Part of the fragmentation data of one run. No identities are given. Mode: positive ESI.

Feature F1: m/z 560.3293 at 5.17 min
104.108(25) 133.102(17) 140.959(19) 159.086(16) 184.074(100) 185.079(17) 195.136(20) 309.199(14) 321.811(23) 328.868(14) 337.389(16) 353.235(18) 359.331(20) 362.299(15) 381.969(17) 386.936(15) 395.450(20) 418.390(18) 421.923(15) 426.867(16) 503.283(17) 540.295(16)

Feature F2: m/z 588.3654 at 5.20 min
107.966(14) 155.105(12) 162.062(11) 171.123(15) 184.072(100) 186.097(14) 217.076(12) 229.156(16) 232.078(13) 301.202(12) 319.263(11) 349.266(12) 364.070(16) 365.914(15) 404.284(15) 404.356(13) 405.297(11) 409.813(12) 424.953(12) 456.062(15) 502.787(17) 525.671(13)

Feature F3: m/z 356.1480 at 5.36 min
107.087(15) 122.104(14) 131.000(19) 135.116(14) 147.032(26) 149.010(20) 156.036(96) 158.995(41) 191.028(16) 194.095(49) 199.029(14) 201.004(17) 228.056(67) 229.058(25) 233.030(18) 237.065(22) 261.029(17) 275.122(100) 293.055(26) 311.065(28) 331.160(19) 356.145(71)

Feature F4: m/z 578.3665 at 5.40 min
104.106(42) 111.090(8) 132.102(10) 133.104(14) 144.124(9) 149.131(8) 177.094(9) 266.096(8) 267.999(8) 277.109(8) 296.171(9) 323.126(8) 383.253(9) 389.190(8) 410.139(9) 414.864(8) 418.875(8) 424.047(8) 560.350(55) 561.359(8) 576.355(13) 578.367(100)

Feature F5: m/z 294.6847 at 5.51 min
108.088(8) 109.064(13) 117.962(8) 123.079(18) 125.000(18) 135.083(13) 153.984(9) 157.971(8) 159.118(18) 163.107(8) 165.092(8) 165.165(10) 173.142(8) 175.918(9) 177.163(9) 179.141(59) 184.073(100) 210.007(9) 221.082(8) 232.925(8) 247.961(8) 262.222(13)

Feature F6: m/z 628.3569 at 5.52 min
149.129(16) 164.067(19) 201.009(17) 207.998(16) 211.204(17) 212.213(26) 225.014(16) 275.201(17) 277.110(17) 285.245(62) 286.234(17) 386.916(15) 427.286(21) 428.295(16) 445.294(100) 487.848(16) 551.266(18) 552.277(17) 569.285(87) 570.292(44) 626.445(16) 628.355(23)

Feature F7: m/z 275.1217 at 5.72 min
98.973(16) 99.984(18) 110.009(15) 119.017(27) 124.029(23) 127.036(20) 131.002(100) 140.985(14) 147.030(18) 149.011(55) 152.987(19) 156.034(82) 158.999(18) 161.128(20) 179.041(14) 191.019(22) 192.032(14) 194.938(18) 212.944(18) 222.927(15) 223.060(22) 233.031(18)

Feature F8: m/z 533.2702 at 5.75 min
127.037(10) 184.072(19) 221.121(10) 241.105(11) 250.185(12) 254.135(11) 263.936(9) 266.181(8) 275.046(12) 291.130(13) 305.136(9) 311.116(11) 313.138(9) 334.286(9) 335.076(9) 341.187(11) 356.019(10) 364.883(9) 368.871(10) 407.665(11) 472.304(13) 533.271(100)

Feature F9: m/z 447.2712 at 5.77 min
104.123(18) 148.117(15) 174.943(14) 177.071(14) 184.069(18) 231.146(18) 235.132(100) 236.131(27) 237.146(31) 240.133(21) 243.009(17) 253.145(30) 254.141(17) 255.049(14) 312.962(18) 315.198(16) 327.005(16) 359.263(14) 387.214(16) 389.225(17) 407.319(16) 410.825(17)

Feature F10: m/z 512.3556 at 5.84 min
103.054(8) 104.107(56) 132.100(19) 132.141(8) 133.097(8) 136.080(9) 143.000(8) 143.997(9) 147.113(8) 162.922(8) 170.993(8) 178.108(13) 220.092(9) 283.128(8) 289.217(8) 290.139(8) 314.657(8) 318.396(8) 343.879(9) 381.354(8) 438.345(8) 512.359(100)

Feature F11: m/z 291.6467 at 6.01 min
104.109(67) 112.992(62) 115.965(20) 125.000(69) 133.104(19) 136.930(22) 162.948(22) 166.940(20) 167.043(19) 180.957(24) 184.073(92) 192.960(21) 198.966(30) 208.947(19) 210.969(55) 234.063(19) 240.101(100) 241.090(24) 255.132(37) 258.038(30) 265.957(21) 268.019(21)

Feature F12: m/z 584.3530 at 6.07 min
104.108(9) 184.074(8) 367.196(10) 385.278(5) 425.267(9) 426.271(5) 481.253(11) 525.282(100) 526.287(38) 527.288(12) 562.379(5)

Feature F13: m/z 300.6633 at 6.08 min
104.105(94) 106.072(27) 112.991(62) 124.998(43) 132.102(100) 139.063(27) 149.011(39) 151.074(35) 156.977(26) 170.094(27) 178.106(47) 180.956(48) 184.074(86) 194.972(27) 219.068(39) 226.012(45) 234.133(86) 241.173(30) 257.107(30) 258.039(43) 270.287(51) 292.154(32)

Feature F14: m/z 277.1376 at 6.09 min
98.978(23) 109.029(19) 118.029(40) 119.080(19) 120.026(19) 124.989(18) 131.002(100) 133.029(23) 138.024(36) 141.030(23) 143.001(18) 147.032(56) 156.036(88) 157.039(19) 158.997(32) 162.082(19) 169.088(24) 170.952(19) 191.026(27) 203.027(29) 215.020(22) 263.923(18)

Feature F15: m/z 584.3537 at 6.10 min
104.108(11) 143.003(6) 184.075(12) 199.041(8) 222.021(6) 240.102(7) 304.142(12) 367.195(16) 393.209(8) 425.275(10) 429.189(6) 442.015(7) 466.686(8) 474.186(7) 481.261(17) 482.251(21) 503.187(13) 504.186(6) 525.279(100) 526.284(48) 527.294(10) 562.367(7)

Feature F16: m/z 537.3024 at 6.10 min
93.067(6) 97.990(6) 104.104(9) 109.102(5) 135.116(5) 161.128(5) 189.169(5) 219.213(5) 259.075(8) 268.217(6) 277.142(5) 278.140(5) 320.149(5) 331.196(5) 362.052(5) 392.865(5) 395.176(5) 404.824(5) 422.986(5) 501.311(5) 503.187(5) 537.303(100)

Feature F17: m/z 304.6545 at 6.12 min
98.984(17) 104.107(17) 105.070(9) 112.992(11) 125.000(24) 131.002(9) 131.084(13) 136.930(22) 139.030(11) 162.947(9) 166.061(14) 180.957(13) 181.026(31) 184.073(100) 192.955(9) 198.966(10) 210.968(8) 228.975(13) 240.098(59) 241.103(11) 242.116(10) 266.113(11)

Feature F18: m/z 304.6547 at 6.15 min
104.106(32) 112.990(19) 124.999(72) 136.932(24) 139.029(10) 149.033(11) 158.039(9) 162.946(21) 166.064(16) 167.042(10) 180.959(14) 181.027(43) 184.073(100) 192.955(18) 194.057(9) 210.963(9) 233.082(12) 240.099(88) 241.101(18) 246.045(10) 266.112(9) 273.121(10)

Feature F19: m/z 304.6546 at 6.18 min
95.086(40) 104.108(72) 112.989(77) 119.086(38) 131.001(57) 171.050(36) 178.049(41) 184.072(100) 195.035(36) 201.164(37) 217.989(45) 226.025(36) 228.980(47) 229.081(43) 233.092(91) 240.098(98) 241.102(57) 243.137(55) 277.118(38) 280.939(39) 291.158(43) 296.054(50)

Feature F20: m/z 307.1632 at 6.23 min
104.106(50) 112.991(78) 118.920(33) 125.000(17) 130.020(16) 131.000(26) 136.930(56) 139.032(35) 162.946(59) 164.067(15) 166.064(28) 180.958(22) 184.074(100) 198.965(15) 210.967(25) 226.019(34) 229.102(15) 240.109(16) 254.916(15) 255.066(15) 260.029(14) 305.140(15)

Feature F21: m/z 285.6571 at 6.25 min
104.107(51) 111.084(33) 112.992(100) 136.115(26) 136.933(33) 158.041(36) 172.956(29) 181.022(37) 181.076(29) 184.075(83) 189.120(30) 192.946(31) 192.964(30) 198.971(27) 210.965(45) 211.984(31) 222.924(28) 242.005(42) 251.944(34) 258.049(31) 268.149(37) 273.000(28)

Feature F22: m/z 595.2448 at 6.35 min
147.002(15) 161.961(15) 184.073(100) 185.077(15) 185.167(12) 207.998(25) 209.984(19) 255.943(14) 282.982(20) 301.002(23) 305.160(14) 335.251(14) 341.141(16) 370.175(13) 408.248(16) 413.293(16) 415.112(18) 419.173(13) 433.211(15) 442.782(15) 482.361(14) 595.236(26)

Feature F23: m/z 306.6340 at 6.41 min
104.104(22) 112.991(31) 118.922(25) 121.100(20) 126.088(17) 136.932(100) 154.942(30) 162.951(18) 166.064(25) 172.951(38) 181.025(30) 184.074(50) 192.958(66) 195.966(49) 210.965(21) 216.988(25) 221.156(16) 228.978(16) 239.091(30) 240.100(43) 241.981(15) 264.065(18)

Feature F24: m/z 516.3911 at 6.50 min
79.914(6) 98.059(6) 104.107(53) 105.108(12) 123.116(5) 132.101(28) 137.136(5) 140.072(6) 184.075(6) 188.103(5) 192.106(6) 198.052(6) 211.110(5) 249.156(5) 276.057(5) 318.190(5) 319.225(5) 319.886(6) 338.857(6) 374.871(5) 377.300(6) 516.391(100)

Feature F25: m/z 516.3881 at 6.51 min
104.107(32) 105.110(13) 118.915(8) 122.061(9) 127.035(9) 132.103(37) 135.005(8) 140.069(8) 180.108(7) 184.890(8) 189.052(7) 197.011(8) 220.030(9) 263.247(8) 277.129(8) 280.129(8) 297.185(8) 330.917(7) 350.845(7) 465.748(10) 513.130(8) 516.391(100)

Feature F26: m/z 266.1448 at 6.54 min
98.983(100) 104.109(20) 109.025(16) 116.987(18) 118.031(17) 120.024(21) 131.000(56) 134.945(15) 149.012(25) 156.035(40) 167.068(15) 169.987(15) 176.996(17) 181.079(19) 194.136(17) 198.091(16) 199.047(17) 203.024(40) 221.150(18) 227.022(25) 243.944(16) 259.121(15)

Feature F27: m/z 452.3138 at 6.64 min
98.984(14) 125.000(18) 142.026(16) 143.105(19) 155.011(15) 169.024(16) 184.207(15) 207.035(15) 230.115(16) 255.129(16) 276.203(16) 277.113(15) 280.298(100) 281.303(30) 298.303(27) 311.158(16) 315.162(25) 333.162(13) 338.223(16) 346.835(17) 364.868(16) 450.263(17)

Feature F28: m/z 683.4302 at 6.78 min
181.124(69) 220.925(68) 301.141(76) 347.906(91) 350.200(71) 359.214(62) 365.263(59) 406.300(87) 407.215(97) 430.271(74) 435.292(78) 458.893(63) 477.230(71) 506.726(63) 511.153(99) 527.118(100) 542.758(78) 546.339(72) 551.010(99) 556.818(66) 561.896(69) 606.385(94)

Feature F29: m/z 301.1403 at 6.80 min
95.088(18) 104.105(33) 111.981(20) 112.993(64) 123.083(24) 130.027(23) 132.996(19) 136.931(61) 139.032(24) 149.011(21) 154.948(32) 162.944(50) 172.951(18) 180.955(37) 184.073(100) 190.959(31) 192.957(33) 210.122(18) 223.004(20) 228.983(24) 292.916(20) 298.092(22)

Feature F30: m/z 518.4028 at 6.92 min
104.107(70) 132.101(25) 136.933(15) 155.004(12) 161.091(12) 211.174(11) 224.150(13) 233.156(14) 279.171(13) 282.891(13) 289.317(16) 321.301(17) 327.120(15) 347.231(11) 429.087(14) 433.083(13) 451.493(11) 461.280(12) 475.749(14) 502.297(12) 514.444(15) 518.404(100)

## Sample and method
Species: Acropora yongei
Mass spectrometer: maXis
Study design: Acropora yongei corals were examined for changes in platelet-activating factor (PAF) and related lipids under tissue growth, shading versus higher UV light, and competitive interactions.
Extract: 70% methanol
Method: C18 UPLC, positive ESI, maXis Q-TOF
Material: coral tissue extract
Project: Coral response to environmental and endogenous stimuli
